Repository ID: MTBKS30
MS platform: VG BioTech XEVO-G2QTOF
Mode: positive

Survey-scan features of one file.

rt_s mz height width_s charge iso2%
108 93.070 6.7e2 6 - -
108 374.144 6.6e2 7 - -
108 401.191 4.5e2 10 - -
108 613.159 3.3e2 9 - -
108 176.091 2.5e2 7 - -
108 103.054 2.1e2 7 - -
108 550.179 1.9e2 8 - -
108 91.055 1.8e2 6 - -
108 426.167 1.4e2 5 - -
109 188.055 8.1e2 6 - -
109 241.154 7.1e2 14 - -
109 325.138 3.2e2 6 - -
109 415.208 6.8e2 6 - -
109 166.071 4.1e2 5 - -
109 328.123 3.1e2 5 - -
109 146.165 2.4e2 6 - -
109 168.067 1.4e2 24 - -
110 416.200 4.3e2 5 - -
110 176.095 2.5e2 9 - -
110 448.213 1.8e2 7 - -
112 133.103 6.0e2 7 - -
112 136.062 5.1e2 4 - -
112 322.108 3.1e2 5 - -
112 484.223 2.9e2 8 - -
112 226.068 2.3e2 6 - -
112 174.126 1.8e2 5 - -
112 195.112 1.7e2 6 - -
112 308.077 1.7e2 7 - -
112 249.124 1.5e2 6 - -
113 619.217 8.3e2 4 - -
113 206.104 7.8e2 6 - -
113 116.070 5.5e2 9 - -
113 167.072 3.9e2 5 - -
113 145.049 2.7e2 6 - -
113 182.985 2.2e2 12 - -
113 166.086 2.1e2 19 - -
113 322.098 1.3e2 7 - -
114 276.107 5.8e2 5 - -
114 308.092 3.8e2 8 - -
114 186.958 2.2e2 13 - -
114 306.099 1.9e2 6 - -
114 142.053 1.5e2 4 - -
114 269.144 3.2e2 4 - -
114 294.120 2.9e2 4 - -
114 349.959 2.2e2 6 - -
115 161.043 5.3e2 6 - -
115 391.126 5.3e2 5 - -
115 202.182 3.8e2 3 - -
115 174.055 3.1e2 3 - -
115 285.100 2.8e2 4 - -
115 187.076 2.5e2 6 - -
115 200.164 2.5e2 4 - -
115 200.126 2.2e2 3 - -
115 305.963 1.8e2 5 - -
115 83.011 1.4e2 4 - -
116 171.029 5.7e2 3 - -
116 189.038 3.9e2 8 - -
116 284.094 3.8e2 4 - -
116 305.171 3.2e2 4 - -
116 256.162 2.8e2 5 - -
116 137.046 2.8e2 4 - -
116 115.039 1.8e2 5 - -
116 171.064 1.8e2 5 - -
116 171.071 1.8e2 4 - -
116 129.053 1.4e2 10 - -
116 163.043 1.4e2 6 - -
116 256.155 5.7e2 6 - -
116 619.229 4.8e2 5 - -
116 297.148 4.3e2 3 - -
116 277.143 2.6e2 3 - -
116 181.094 2.2e2 4 - -
116 300.116 1.6e2 6 - -
116 445.157 1.6e2 6 - -
118 170.080 3.0e2 4 - -
118 184.983 1.6e2 11 - -
118 375.172 4.8e2 4 - -
118 202.951 4.7e2 14 - -
118 462.640 4.2e2 5 2 -
118 237.089 4.2e2 4 - -
118 153.016 3.3e2 8 - -
118 120.081 2.1e2 11 - -
118 202.106 1.4e2 4 - -
118 158.002 4.7e2 7 - -
118 197.079 2.2e2 8 - -
118 355.093 2.0e2 6 - -
118 169.976 2.0e2 6 - -
118 349.090 1.9e2 9 - -
120 197.083 5.4e2 8 - -
120 138.055 4.6e2 11 - -
120 183.065 3.0e2 4 - -
120 182.080 2.7e2 4 - -
120 250.132 2.1e2 8 - -
120 113.963 2.0e2 8 - -
120 137.059 1.5e2 7 - -
121 163.038 7.5e2 6 - -
121 150.053 4.9e2 4 - -
121 128.950 3.7e2 7 - -
121 232.095 3.6e2 10 - -
121 181.097 3.1e2 8 - -
121 211.059 3.1e2 5 - -
121 180.095 2.9e2 6 - -
121 302.088 2.5e2 6 - -
121 264.134 2.0e2 8 - -
121 131.067 1.5e2 8 - -
121 163.086 4.4e2 4 - -
121 355.104 2.7e2 7 - -
121 99.081 2.4e2 7 - -
121 113.060 1.7e2 7 - -
122 181.091 2.8e2 6 - -
123 464.250 7.5e2 4 - -
123 432.217 6.2e2 5 - -
123 119.049 3.0e2 6 - -
123 480.241 2.5e2 3 - -
123 232.103 2.4e2 5 - -
123 230.103 1.9e2 8 - -
123 144.065 1.7e2 7 - -
123 148.062 1.7e2 4 - -
124 371.141 7.5e2 4 - -
124 209.092 4.9e2 4 1 -
124 153.039 4.2e2 3 - -
124 85.030 2.3e2 2 - -
124 127.042 2.0e2 11 - -
124 125.018 1.7e2 8 - -
124 552.165 3.4e2 4 - -
124 127.037 2.4e2 9 - -
124 545.233 2.1e2 4 - -
124 258.097 1.9e2 3 - -
124 98.983 1.5e2 7 - -
124 195.115 1.5e2 6 - -
124 130.007 1.4e2 5 - -
125 172.143 3.1e2 4 - -
125 101.023 2.9e2 8 - -
125 195.111 2.8e2 5 - -
125 303.086 2.4e2 5 - -
125 146.060 1.7e2 3 - -
125 144.068 1.4e2 3 - -
125 125.065 7.3e2 11 - -
125 166.074 4.7e2 2 - -
125 454.647 2.0e2 10 - -
125 155.115 1.5e2 2 - -
125 171.992 1.5e2 4 - -
126 606.231 3.3e2 7 - -
126 182.981 2.2e2 4 - -
126 216.084 2.0e2 6 - -
126 129.017 1.9e2 3 - -
126 307.084 1.8e2 6 - -
126 130.051 1.7e2 13 - -
126 281.109 4.3e2 4 - -
126 186.954 1.7e2 6 - -
126 184.134 1.7e2 4 - -
126 131.069 1.4e2 11 - -
126 110.019 1.4e2 4 - -
127 226.070 3.2e2 5 - -
127 195.066 2.8e2 4 - -
127 180.103 1.7e2 4 - -
127 273.106 1.6e2 4 - -
128 306.117 5.3e2 3 - -
128 85.028 1.4e2 4 - -
129 153.055 4.4e2 7 - -
129 182.118 3.6e2 3 - -
129 341.134 3.5e2 4 - -
129 460.220 2.8e2 3 - -
129 139.075 2.4e2 4 - -
129 190.049 2.1e2 4 - -
129 300.142 4.4e2 2 - -
129 157.052 2.3e2 6 - -
129 145.051 1.8e2 1 - -
129 603.228 1.4e2 4 - -
130 190.102 2.4e2 1 - -
130 190.108 6.0e2 2 - -
130 350.093 3.2e2 3 - -
130 144.102 2.5e2 3 - -
130 380.227 2.2e2 3 - -
130 128.954 1.5e2 4 - -
130 370.251 2.4e2 2 - -
130 467.060 1.9e2 4 - -
130 606.242 1.8e2 5 - -
131 304.159 5.1e2 4 - -
131 193.070 3.4e2 3 - -
131 467.050 1.8e2 3 - -
131 363.133 1.9e2 3 - -
131 182.985 1.7e2 4 - -
131 171.112 1.4e2 2 - -
132 200.127 4.5e2 4 - -
132 168.100 1.9e2 2 - -
132 455.648 2.1e2 11 - -
132 259.132 1.9e2 3 - -
132 166.090 1.8e2 2 - -
132 286.126 1.6e2 4 - -
132 356.106 1.4e2 4 - -
132 217.037 3.0e2 4 - -
132 601.199 1.6e2 3 - -
133 158.081 8.1e2 4 - -
133 125.066 3.9e2 6 - -
133 157.046 1.4e2 5 - -
134 247.128 6.0e2 3 - -
134 138.054 2.4e2 5 - -
134 146.089 2.4e2 8 - -
134 129.137 2.1e2 5 - -
134 369.116 1.8e2 6 - -
